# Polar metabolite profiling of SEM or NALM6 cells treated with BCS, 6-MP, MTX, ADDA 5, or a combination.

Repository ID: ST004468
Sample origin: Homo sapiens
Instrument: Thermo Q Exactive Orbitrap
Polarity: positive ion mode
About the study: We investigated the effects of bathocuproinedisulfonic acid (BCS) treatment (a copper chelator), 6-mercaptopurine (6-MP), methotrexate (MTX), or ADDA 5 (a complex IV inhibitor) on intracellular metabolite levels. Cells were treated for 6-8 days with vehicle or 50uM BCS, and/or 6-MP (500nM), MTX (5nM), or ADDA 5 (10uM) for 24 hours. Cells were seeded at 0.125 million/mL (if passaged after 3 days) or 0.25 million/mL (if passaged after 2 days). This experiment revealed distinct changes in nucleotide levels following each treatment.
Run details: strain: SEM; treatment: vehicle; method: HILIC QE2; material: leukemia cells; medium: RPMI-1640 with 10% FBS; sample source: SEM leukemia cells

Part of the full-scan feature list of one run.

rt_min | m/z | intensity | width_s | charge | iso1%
11.45 | 308.061 | 2.5e5 | 34 | - | -
11.45 | 334.087 | 1.4e5 | 18 | - | -
11.47 | 391.043 | 5.4e5 | 15 | 1 | 12
11.47 | 269.038 | 3.6e5 | 12 | - | -
11.47 | 211.035 | 3.0e5 | 13 | - | -
11.47 | 181.024 | 2.6e5 | 10 | - | -
11.47 | 206.114 | 1.8e5 | 31 | - | -
11.47 | 319.113 | 1.8e5 | 12 | - | -
11.47 | 362.119 | 1.6e5 | 16 | - | -
11.47 | 202.035 | 1.4e5 | 18 | - | -
11.47 | 205.082 | 1.0e5 | 15 | - | -
11.50 | 365.069 | 6.3e5 | 13 | - | -
11.50 | 375.114 | 2.8e5 | 13 | - | -
11.50 | 330.043 | 1.6e5 | 16 | - | -
11.50 | 395.999 | 1.5e5 | 16 | - | -
11.50 | 375.053 | 1.0e5 | 25 | - | -
11.50 | 450.018 | 9.9e4 | 37 | - | -
11.50 | 355.097 | 9.4e4 | 27 | - | -
11.52 | 307.065 | 3.0e5 | 12 | - | -
11.52 | 360.113 | 3.0e5 | 12 | - | -
11.52 | 243.050 | 1.4e5 | 16 | - | -
11.52 | 482.997 | 1.4e5 | 30 | - | -
11.52 | 329.047 | 1.0e5 | 19 | - | -
11.52 | 381.042 | 9.4e4 | 10 | - | -
11.55 | 446.035 | 9.5e4 | 30 | - | -
11.57 | 343.053 | 2.6e5 | 12 | - | -
11.57 | 162.040 | 2.5e5 | 65 | - | -
11.57 | 287.087 | 2.0e5 | 15 | - | -
11.57 | 631.169 | 1.6e5 | 9 | - | -
11.57 | 495.109 | 9.9e4 | 55 | - | -
11.60 | 242.642 | 8.7e5 | 16 | 2 | 27
11.60 | 350.155 | 3.1e5 | 13 | - | -
11.60 | 475.068 | 1.3e5 | 19 | - | -
11.60 | 484.276 | 1.1e5 | 16 | - | -
11.62 | 207.061 | 4.0e5 | 55 | - | -
11.62 | 246.001 | 3.1e5 | 30 | - | -
11.62 | 470.114 | 2.1e5 | 50 | - | -
11.62 | 513.120 | 1.5e5 | 30 | - | -
11.62 | 183.040 | 1.2e5 | 34 | - | -
11.65 | 189.051 | 7.4e5 | 39 | - | -
11.65 | 231.061 | 6.7e5 | 45 | 1 | 13
11.65 | 181.008 | 6.2e5 | 28 | - | -
11.65 | 404.024 | 2.6e5 | 16 | - | -
11.65 | 330.029 | 1.3e5 | 25 | - | -
11.67 | 147.029 | 9.1e5 | 42 | - | -
11.67 | 451.119 | 3.7e5 | 22 | 1 | 20
11.67 | 251.027 | 1.5e5 | 15 | - | -
11.67 | 512.047 | 1.4e5 | 13 | - | -
11.67 | 645.130 | 1.3e5 | 13 | - | -
11.67 | 301.053 | 1.2e5 | 93 | - | -
11.70 | 334.076 | 6.9e5 | 55 | - | -
11.70 | 191.038 | 2.3e5 | 57 | - | -
11.70 | 507.092 | 1.2e5 | 13 | - | -
11.70 | 267.118 | 9.8e4 | 21 | - | -
11.72 | 129.018 | 3.2e5 | 42 | - | -
11.72 | 361.087 | 2.7e5 | 21 | - | -
11.72 | 474.085 | 2.5e5 | 19 | - | -
11.75 | 271.054 | 1.4e5 | 36 | - | -
11.75 | 333.042 | 1.2e5 | 19 | - | -
11.75 | 437.105 | 1.1e5 | 25 | - | -
11.75 | 425.083 | 9.4e4 | 16 | - | -
11.77 | 537.038 | 2.1e5 | 33 | 1 | 32
11.77 | 410.092 | 1.4e5 | 25 | - | -
11.80 | 377.082 | 1.0e6 | 15 | 1 | 14
11.80 | 434.092 | 2.0e5 | 21 | - | -
11.80 | 469.130 | 2.0e5 | 19 | - | -
11.82 | 236.124 | 4.2e5 | 22 | - | -
11.82 | 346.087 | 3.7e5 | 18 | - | -
11.82 | 598.000 | 3.1e5 | 24 | 1 | 31
11.82 | 274.067 | 1.7e5 | 13 | - | -
11.82 | 275.051 | 1.6e5 | 19 | - | -
11.82 | 444.078 | 1.3e5 | 12 | - | -
11.82 | 405.075 | 1.2e5 | 18 | - | -
11.82 | 761.990 | 1.0e5 | 15 | - | -
11.82 | 741.011 | 1.0e5 | 18 | - | -
11.85 | 260.040 | 9.8e5 | 13 | 1 | 12
11.85 | 319.077 | 4.7e5 | 18 | - | -
11.85 | 383.092 | 3.4e5 | 21 | - | -
11.85 | 174.998 | 3.4e5 | 22 | - | -
11.85 | 386.080 | 2.9e5 | 12 | - | -
11.85 | 211.019 | 2.4e5 | 21 | - | -
11.85 | 268.066 | 2.1e5 | 19 | - | -
11.85 | 477.084 | 2.1e5 | 16 | - | -
11.85 | 184.108 | 1.8e5 | 100 | - | -
11.85 | 467.008 | 1.3e5 | 9 | - | -
11.85 | 193.008 | 1.0e5 | 19 | - | -
11.85 | 255.008 | 9.7e4 | 19 | - | -
11.85 | 450.087 | 9.6e4 | 100 | - | -
11.87 | 233.027 | 4.0e5 | 12 | - | -
11.87 | 302.098 | 2.0e5 | 13 | - | -
11.87 | 706.224 | 2.0e5 | 18 | - | -
11.87 | 446.093 | 1.4e5 | 12 | - | -
11.87 | 238.038 | 1.3e5 | 10 | - | -
11.87 | 451.050 | 1.2e5 | 7 | - | -
11.87 | 369.054 | 1.1e5 | 66 | - | -
11.87 | 462.054 | 1.0e5 | 9 | - | -
11.89 | 740.009 | 3.3e5 | 15 | - | -
11.89 | 360.053 | 3.2e5 | 25 | - | -
11.89 | 172.024 | 2.7e5 | 42 | - | -
11.89 | 320.108 | 2.6e5 | 12 | - | -
11.89 | 613.158 | 2.1e5 | 15 | - | -
11.89 | 395.092 | 1.7e5 | 22 | - | -
11.89 | 261.072 | 1.6e5 | 16 | - | -
11.89 | 240.050 | 1.2e5 | 18 | - | -
11.89 | 266.027 | 1.1e5 | 13 | - | -
11.89 | 618.323 | 1.1e5 | 33 | - | -
11.92 | 244.045 | 9.2e5 | 12 | 1 | 8
11.92 | 226.034 | 2.4e5 | 13 | - | -
11.92 | 220.093 | 1.4e5 | 13 | - | -
11.92 | 180.029 | 1.0e5 | 13 | - | -
11.92 | 616.161 | 9.6e4 | 10 | - | -
11.94 | 443.051 | 5.3e5 | 12 | 1 | 21
11.94 | 338.071 | 4.7e5 | 24 | - | -
11.94 | 289.066 | 3.4e5 | 15 | - | -
11.94 | 165.051 | 3.0e5 | 15 | - | -
11.94 | 465.033 | 3.0e5 | 13 | - | -
11.94 | 323.045 | 2.8e5 | 12 | - | -
11.94 | 200.040 | 1.3e5 | 13 | - | -
11.94 | 274.041 | 1.2e5 | 12 | - | -
11.97 | 619.165 | 5.8e5 | 13 | 1 | 20
11.97 | 277.103 | 2.3e5 | 13 | - | -
11.97 | 269.038 | 1.8e5 | 18 | - | -
11.97 | 172.060 | 1.7e5 | 19 | - | -
11.97 | 124.024 | 1.5e5 | 15 | - | -
11.97 | 618.198 | 1.2e5 | 33 | - | -
11.97 | 705.939 | 1.2e5 | 25 | - | -
11.97 | 156.991 | 1.2e5 | 15 | - | -
11.97 | 197.023 | 1.1e5 | 12 | - | -
11.97 | 211.035 | 1.1e5 | 13 | - | -
11.97 | 194.030 | 1.1e5 | 12 | - | -
11.97 | 375.001 | 1.1e5 | 12 | - | -
11.97 | 355.097 | 1.1e5 | 15 | - | -
11.97 | 358.097 | 1.1e5 | 40 | - | -
11.97 | 230.049 | 1.0e5 | 43 | - | -
11.97 | 263.050 | 9.3e4 | 13 | - | -
11.97 | 141.051 | 9.2e4 | 15 | - | -
11.99 | 195.025 | 8.5e5 | 13 | - | -
11.99 | 164.067 | 8.5e5 | 16 | 1 | 11
11.99 | 348.055 | 7.6e5 | 18 | 1 | 14
11.99 | 253.103 | 5.1e5 | 54 | - | -
11.99 | 82.014 | 2.6e5 | 15 | - | -
11.99 | 259.092 | 1.4e5 | 13 | - | -
11.99 | 203.150 | 1.4e5 | 15 | - | -
11.99 | 108.044 | 9.7e4 | 25 | - | -
12.02 | 236.051 | 1.7e5 | 13 | - | -
12.02 | 590.089 | 1.1e5 | 12 | - | -
12.02 | 265.066 | 1.0e5 | 18 | - | -
12.04 | 388.048 | 1.0e6 | 18 | 1 | 14
12.04 | 126.055 | 9.5e5 | 37 | 1 | 8
12.04 | 344.058 | 3.6e5 | 19 | - | -
12.04 | 176.103 | 1.8e5 | 98 | - | -
12.07 | 352.087 | 5.0e5 | 76 | - | -
12.07 | 617.947 | 3.0e5 | 21 | - | -
12.09 | 144.066 | 8.9e5 | 37 | 1 | 8
12.09 | 263.087 | 2.6e5 | 15 | - | -
12.09 | 706.081 | 1.9e5 | 15 | - | -
12.09 | 505.080 | 1.2e5 | 12 | - | -
12.09 | 124.042 | 1.1e5 | 15 | - | -
12.09 | 506.077 | 1.1e5 | 16 | - | -
12.09 | 746.097 | 9.7e4 | 15 | - | -
12.12 | 618.072 | 2.2e5 | 30 | - | -
12.12 | 245.077 | 2.2e5 | 13 | - | -
12.12 | 115.039 | 1.8e5 | 33 | - | -
12.12 | 467.114 | 1.1e5 | 70 | - | -
12.14 | 249.071 | 2.2e5 | 14 | - | -
12.14 | 428.083 | 1.3e5 | 50 | - | -
12.17 | 290.240 | 9.9e4 | 473 | - | -
12.19 | 410.073 | 9.6e4 | 40 | - | -
12.22 | 716.981 | 2.3e5 | 15 | 1 | 32
12.22 | 142.939 | 1.8e5 | 72 | - | -
12.22 | 475.083 | 1.4e5 | 39 | - | -
12.22 | 706.367 | 1.3e5 | 8 | - | -
12.22 | 738.964 | 9.5e4 | 15 | - | -
12.24 | 444.031 | 4.2e5 | 29 | 1 | 14
12.24 | 617.822 | 2.0e5 | 21 | - | -
12.24 | 528.940 | 1.5e5 | 15 | - | -
12.24 | 617.696 | 9.2e4 | 45 | - | -
12.27 | 502.002 | 9.6e5 | 17 | 1 | 12
12.27 | 547.972 | 9.1e5 | 17 | 1 | 29
12.27 | 506.959 | 3.3e5 | 30 | - | -
12.27 | 523.972 | 3.0e5 | 15 | 1 | 21
12.27 | 528.926 | 1.5e5 | 20 | - | -
12.27 | 97.029 | 1.2e5 | 18 | - | -
12.27 | 524.955 | 9.7e4 | 18 | - | -
12.27 | 201.039 | 9.3e4 | 20 | - | -
12.27 | 364.050 | 9.1e4 | 15 | - | -
12.32 | 613.125 | 1.7e5 | 24 | 1 | 31
12.32 | 164.103 | 1.5e5 | 37 | - | -
12.32 | 213.087 | 1.1e5 | 17 | - | -
12.34 | 320.061 | 9.7e5 | 15 | 1 | 13
12.34 | 384.077 | 4.9e5 | 21 | 1 | 12
12.34 | 417.969 | 1.6e5 | 18 | - | -
12.34 | 176.995 | 1.1e5 | 17 | - | -
12.37 | 301.066 | 1.7e5 | 17 | - | -
12.37 | 439.939 | 1.2e5 | 18 | - | -
12.39 | 245.040 | 1.7e5 | 15 | - | -
12.39 | 356.082 | 1.4e5 | 17 | - | -
12.42 | 389.032 | 1.8e5 | 20 | - | -
12.42 | 305.061 | 1.6e5 | 14 | - | -
12.42 | 297.056 | 1.6e5 | 15 | - | -
12.42 | 256.030 | 1.3e5 | 17 | - | -
12.44 | 396.077 | 1.6e5 | 38 | - | -
12.44 | 529.082 | 9.9e4 | 30 | - | -
12.47 | 215.016 | 2.8e5 | 17 | - | -
12.50 | 363.066 | 8.3e5 | 14 | 1 | 14
12.50 | 362.082 | 2.7e5 | 15 | - | -
12.50 | 606.084 | 1.7e5 | 12 | - | -
12.57 | 461.103 | 1.3e5 | 18 | - | -
12.60 | 135.102 | 8.6e5 | 331 | - | -
12.60 | 505.959 | 7.2e5 | 18 | - | -
12.60 | 546.988 | 1.4e5 | 17 | - | -
12.60 | 621.443 | 1.3e5 | 59 | - | -
12.60 | 621.192 | 1.2e5 | 62 | - | -
12.60 | 527.940 | 1.2e5 | 17 | - | -
12.60 | 507.962 | 1.1e5 | 17 | - | -
12.65 | 361.039 | 5.3e5 | 20 | 1 | 15
12.65 | 337.076 | 2.3e5 | 107 | - | -
12.65 | 364.087 | 9.5e4 | 17 | - | -
12.67 | 271.006 | 1.6e5 | 15 | - | -
12.67 | 621.317 | 1.6e5 | 45 | - | -
12.67 | 249.024 | 1.2e5 | 14 | - | -
12.67 | 993.305 | 1.0e5 | 54 | - | -
12.70 | 383.021 | 3.2e5 | 18 | 1 | 14
12.70 | 378.066 | 1.8e5 | 35 | - | -
12.70 | 342.043 | 1.5e5 | 15 | - | -
12.72 | 319.065 | 4.2e5 | 104 | - | -
12.72 | 710.077 | 4.0e5 | 39 | - | -
12.72 | 248.040 | 2.6e5 | 15 | - | -
12.72 | 335.071 | 1.4e5 | 15 | - | -
12.72 | 266.050 | 1.2e5 | 15 | - | -
12.72 | 710.506 | 9.6e4 | 27 | - | -
12.75 | 306.093 | 9.8e5 | 12 | 1 | 11
12.75 | 328.075 | 7.2e5 | 12 | 1 | 11
12.75 | 263.087 | 4.7e5 | 12 | 1 | 11
12.75 | 189.160 | 1.3e5 | 18 | - | -
12.75 | 370.076 | 1.1e5 | 17 | - | -
12.77 | 710.220 | 2.6e5 | 51 | - | -
12.77 | 993.506 | 1.8e5 | 20 | - | -
12.77 | 392.082 | 1.4e5 | 18 | - | -
12.77 | 403.060 | 9.9e4 | 14 | - | -
12.77 | 993.907 | 9.8e4 | 41 | - | -
12.80 | 304.023 | 1.7e5 | 18 | - | -
12.80 | 206.055 | 1.1e5 | 24 | - | -
12.82 | 243.965 | 5.3e5 | 17 | 1 | 7
12.82 | 709.933 | 3.6e5 | 41 | - | -
12.82 | 709.790 | 2.1e5 | 59 | - | -
12.82 | 827.922 | 1.6e5 | 26 | 3 | 134
12.82 | 284.991 | 1.2e5 | 17 | - | -
12.82 | 345.050 | 1.1e5 | 17 | - | -
12.85 | 369.249 | 1.2e5 | 26 | - | -
12.87 | 407.043 | 4.8e5 | 18 | 1 | 16
12.87 | 402.087 | 3.9e5 | 18 | 1 | 14
12.87 | 424.101 | 3.2e5 | 11 | 1 | 20
12.87 | 485.053 | 3.1e5 | 17 | - | -
12.87 | 321.045 | 1.9e5 | 29 | - | -
12.87 | 993.706 | 1.5e5 | 26 | - | -
12.90 | 359.058 | 4.5e5 | 93 | - | -
12.90 | 480.098 | 4.4e5 | 18 | 1 | 18
12.90 | 463.071 | 2.7e5 | 17 | 1 | 19
12.90 | 710.363 | 1.6e5 | 29 | - | -
12.90 | 398.092 | 1.3e5 | 71 | - | -
12.90 | 709.647 | 1.1e5 | 35 | - | -
12.92 | 333.093 | 4.2e5 | 15 | 1 | 14
12.92 | 343.027 | 1.2e5 | 27 | - | -
12.97 | 334.076 | 5.0e5 | 14 | 1 | 13
13.00 | 301.055 | 1.2e5 | 21 | - | -
13.02 | 406.058 | 2.0e5 | 56 | - | -
13.02 | 511.092 | 1.3e5 | 26 | - | -
13.05 | 133.097 | 8.4e5 | 20 | 1 | 6
13.07 | 116.071 | 6.1e5 | 21 | - | -
13.07 | 115.087 | 1.6e5 | 21 | - | -
13.07 | 536.006 | 1.5e5 | 23 | 1 | 22
13.18 | 162.961 | 1.7e5 | 32 | - | -
13.18 | 339.055 | 1.6e5 | 14 | - | -
13.18 | 621.568 | 1.1e5 | 62 | - | -
13.20 | 253.103 | 2.4e5 | 47 | - | -
13.25 | 523.998 | 1.1e6 | 18 | 1 | 13
13.25 | 545.965 | 5.0e5 | 20 | 1 | 23
13.25 | 586.993 | 2.3e5 | 18 | 1 | 30
13.25 | 567.947 | 1.0e5 | 21 | 1 | 26
13.28 | 386.071 | 2.4e5 | 15 | - | -
13.28 | 327.034 | 2.4e5 | 17 | 1 | 17
13.28 | 563.977 | 1.8e5 | 18 | 1 | 22
13.28 | 153.018 | 1.6e5 | 17 | - | -
13.28 | 405.009 | 1.5e5 | 14 | - | -
13.28 | 466.119 | 9.1e4 | 18 | - | -
13.30 | 380.082 | 6.0e5 | 17 | 1 | 17
13.30 | 401.011 | 4.1e5 | 18 | 1 | 16
13.30 | 171.029 | 2.2e5 | 15 | - | -
13.30 | 407.019 | 1.9e5 | 17 | - | -
13.30 | 358.076 | 1.6e5 | 15 | - | -
13.30 | 341.047 | 1.2e5 | 17 | - | -
13.30 | 299.039 | 9.8e4 | 17 | - | -
13.33 | 345.045 | 1.2e6 | 15 | 1 | 14
13.33 | 317.050 | 2.6e5 | 15 | 1 | 14
13.33 | 482.114 | 2.2e5 | 18 | 1 | 27
13.40 | 347.072 | 8.7e5 | 14 | 1 | 10
13.40 | 152.057 | 9.2e4 | 95 | - | -
13.43 | 369.053 | 2.9e5 | 14 | 1 | 17
13.43 | 144.102 | 1.4e5 | 23 | - | -
13.43 | 286.055 | 1.0e5 | 18 | - | -
13.43 | 513.120 | 9.3e4 | 18 | - | -
13.43 | 373.037 | 9.3e4 | 18 | - | -
13.45 | 520.105 | 1.5e5 | 18 | - | -
13.48 | 161.129 | 2.1e5 | 20 | - | -
13.56 | 366.066 | 1.0e6 | 17 | 1 | 12
13.56 | 371.021 | 7.3e5 | 17 | 1 | 13
13.56 | 331.029 | 2.8e5 | 18 | 1 | 13
13.58 | 393.003 | 1.5e5 | 18 | - | -
13.61 | 348.056 | 1.4e5 | 18 | - | -
13.74 | 188.176 | 4.3e5 | 122 | 1 | 11
13.74 | 301.055 | 1.3e5 | 15 | - | -
13.84 | 234.982 | 1.2e5 | 15 | - | -
13.84 | 172.982 | 9.5e4 | 25 | - | -
13.97 | 246.181 | 3.8e5 | 18 | 1 | 11
13.97 | 203.103 | 1.4e5 | 52 | - | -
13.97 | 369.053 | 9.6e4 | 17 | - | -
13.99 | 347.072 | 3.9e5 | 15 | 1 | 18
13.99 | 474.085 | 2.2e5 | 54 | - | -
13.99 | 176.034 | 9.3e4 | 12 | - | -
14.02 | 360.032 | 1.2e6 | 12 | 1 | 15
14.02 | 366.040 | 8.7e5 | 15 | 1 | 13
14.02 | 276.071 | 7.9e5 | 12 | 1 | 11
14.02 | 194.045 | 7.2e5 | 12 | 1 | 9
14.02 | 286.055 | 5.4e5 | 12 | 1 | 15
14.02 | 212.055 | 5.2e5 | 12 | 1 | 10
14.02 | 258.060 | 4.1e5 | 12 | 1 | 15
14.02 | 464.007 | 2.6e5 | 15 | 1 | 13
14.02 | 441.134 | 1.8e5 | 12 | 1 | 17
14.02 | 385.072 | 1.7e5 | 14 | - | -
14.02 | 687.110 | 1.6e5 | 12 | 1 | 37
14.02 | 240.050 | 1.5e5 | 12 | - | -
14.04 | 407.054 | 1.1e5 | 15 | 1 | 28
14.04 | 166.050 | 9.2e4 | 14 | - | -
14.07 | 388.022 | 2.1e5 | 17 | - | -
14.07 | 714.642 | 1.1e5 | 20 | - | -
14.14 | 403.048 | 1.4e5 | 20 | - | -
14.17 | 130.086 | 1.2e6 | 22 | 1 | 7
14.17 | 147.113 | 9.1e5 | 22 | 1 | 7
14.20 | 136.100 | 9.8e4 | 20 | - | -
14.22 | 154.124 | 1.4e5 | 22 | - | -
14.25 | 177.109 | 1.8e5 | 19 | - | -
14.25 | 90.095 | 1.3e5 | 22 | - | -
14.27 | 199.091 | 1.5e5 | 22 | - | -
14.61 | 366.066 | 2.2e5 | 18 | - | -
14.61 | 70.065 | 1.8e5 | 8 | - | -
14.61 | 371.021 | 1.7e5 | 21 | - | -
14.61 | 349.039 | 1.0e5 | 20 | - | -
14.66 | 158.092 | 9.3e5 | 11 | - | -
14.68 | 175.111 | 4.1e5 | 15 | - | -
14.68 | 70.065 | 2.7e5 | 20 | - | -
14.68 | 175.108 | 1.7e5 | 15 | - | -
14.71 | 276.195 | 1.0e6 | 539 | - | -
14.71 | 139.123 | 4.9e5 | 523 | - | -
14.71 | 175.125 | 2.7e5 | 23 | - | -
14.71 | 157.108 | 1.2e5 | 23 | - | -
14.71 | 399.250 | 1.2e5 | 478 | - | -
14.73 | 158.092 | 1.1e6 | 15 | 1 | 9
14.73 | 88.076 | 6.8e5 | 11 | - | -
14.73 | 219.083 | 5.3e5 | 18 | - | -
14.73 | 207.109 | 3.2e5 | 21 | - | -
14.73 | 116.071 | 2.7e5 | 29 | - | -
14.73 | 138.105 | 2.6e5 | 11 | - | -
14.73 | 238.115 | 1.5e5 | 23 | - | -
14.73 | 185.136 | 1.4e5 | 24 | - | -
14.73 | 157.134 | 1.1e5 | 484 | - | -
14.73 | 317.049 | 1.1e5 | 15 | - | -
14.73 | 253.096 | 1.1e5 | 21 | - | -
14.73 | 428.036 | 1.0e5 | 18 | - | -
14.76 | 197.101 | 9.7e5 | 21 | 1 | 6
14.76 | 184.124 | 8.3e5 | 24 | - | -
14.76 | 176.116 | 8.2e5 | 23 | 1 | 7
14.76 | 130.098 | 7.7e5 | 21 | - | -
14.76 | 101.071 | 4.8e5 | 114 | - | -
14.76 | 184.130 | 3.3e5 | 23 | - | -
14.76 | 167.104 | 3.2e5 | 21 | - | -
14.76 | 179.090 | 1.5e5 | 21 | - | -
14.76 | 210.197 | 9.1e4 | 427 | - | -
14.78 | 175.112 | 4.4e5 | 23 | - | -
14.78 | 229.091 | 1.9e5 | 18 | - | -
14.78 | 175.129 | 1.7e5 | 24 | - | -
14.78 | 75.075 | 1.1e5 | 15 | - | -
14.81 | 161.096 | 1.6e5 | 525 | - | -
14.83 | 187.131 | 9.2e4 | 21 | - | -
14.88 | 234.185 | 1.1e5 | 472 | - | -
14.94 | 543.047 | 1.3e5 | 17 | 1 | 31
14.96 | 113.107 | 3.8e5 | 295 | - | -
14.96 | 521.064 | 3.3e5 | 21 | 1 | 24
14.96 | 327.008 | 1.1e5 | 481 | - | -
15.01 | 184.181 | 1.1e5 | 441 | - | -
15.09 | 102.055 | 6.3e5 | 310 | - | -
15.30 | 113.107 | 3.7e5 | 219 | - | -
15.37 | 149.023 | 1.2e6 | 53 | - | -
15.53 | 218.186 | 1.1e5 | 136 | - | -
15.86 | 434.956 | 2.3e5 | 20 | - | -
15.89 | 554.904 | 1.1e5 | 22 | 1 | 23
15.92 | 456.938 | 4.1e5 | 23 | 1 | 16
15.92 | 430.000 | 2.5e5 | 20 | 1 | 16
15.97 | 88.076 | 7.6e5 | 235 | - | -
16.02 | 149.023 | 1.2e6 | 16 | - | -
